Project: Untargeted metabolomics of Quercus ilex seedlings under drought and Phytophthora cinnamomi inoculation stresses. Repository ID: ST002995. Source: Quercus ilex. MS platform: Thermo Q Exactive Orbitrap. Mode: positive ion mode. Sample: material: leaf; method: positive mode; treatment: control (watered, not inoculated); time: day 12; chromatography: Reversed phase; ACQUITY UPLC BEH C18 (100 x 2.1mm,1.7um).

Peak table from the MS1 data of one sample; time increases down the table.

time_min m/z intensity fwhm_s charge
13.26 156.954 1.4e6 5 -
13.26 138.983 1.2e6 5 -
13.26 247.016 1.2e6 5 -
13.28 148.997 2.3e6 4 -
13.29 227.956 1.2e6 12 -
13.30 162.991 2.0e6 14 -
13.30 182.902 1.6e6 9 -
13.30 218.956 1.3e6 10 -
13.32 216.956 2.4e6 14 -
13.32 192.008 1.7e6 9 -
13.32 159.982 1.5e6 10 -
13.32 107.028 1.1e6 12 -
13.32 233.000 1.0e6 11 -
13.33 120.966 4.4e6 107 -
13.33 153.034 4.3e6 15 -
13.33 185.042 2.8e6 9 -
13.33 113.000 2.2e6 23 -
13.34 182.023 6.0e6 10 1
13.34 160.005 1.9e6 25 -
13.36 149.997 4.8e6 15 -
13.36 191.143 1.4e6 41 -
13.37 175.025 2.2e6 20 -
13.40 247.974 4.3e6 14 -
13.40 119.987 3.1e6 16 -
13.41 238.979 3.9e6 20 -
13.41 129.054 3.5e6 9 -
13.41 171.033 3.3e6 18 -
13.41 172.032 3.1e6 19 1
13.41 168.008 2.3e6 20 -
13.41 313.925 2.0e6 15 -
13.41 230.935 1.5e6 18 -
13.41 182.102 1.4e6 29 -
13.41 180.086 1.3e6 26 -
13.41 141.002 1.0e6 28 -
13.42 136.989 7.8e6 17 1
13.42 194.007 1.8e6 16 -
13.45 127.979 4.1e6 32 1
13.48 261.953 3.3e6 26 -
13.48 115.039 1.2e6 68 -
13.49 281.898 2.5e6 41 -
13.49 164.977 1.5e6 38 -
13.50 161.981 4.2e6 36 -
13.52 129.054 3.7e6 11 -
13.54 145.990 1.4e6 38 -
13.56 104.963 7.8e6 35 -
13.56 177.992 3.0e6 49 -
13.61 150.969 2.0e6 44 -
13.61 122.974 1.9e6 37 -
13.64 129.054 3.9e6 4 -
13.73 129.054 4.0e6 6 -
13.73 102.970 2.0e6 69 -
13.84 129.054 3.5e6 16 -
14.09 129.054 3.5e6 7 -
14.27 215.911 1.6e6 46 -
14.36 135.945 1.5e6 32 -
14.40 129.054 3.2e6 5 -
14.65 125.986 1.2e6 26 -
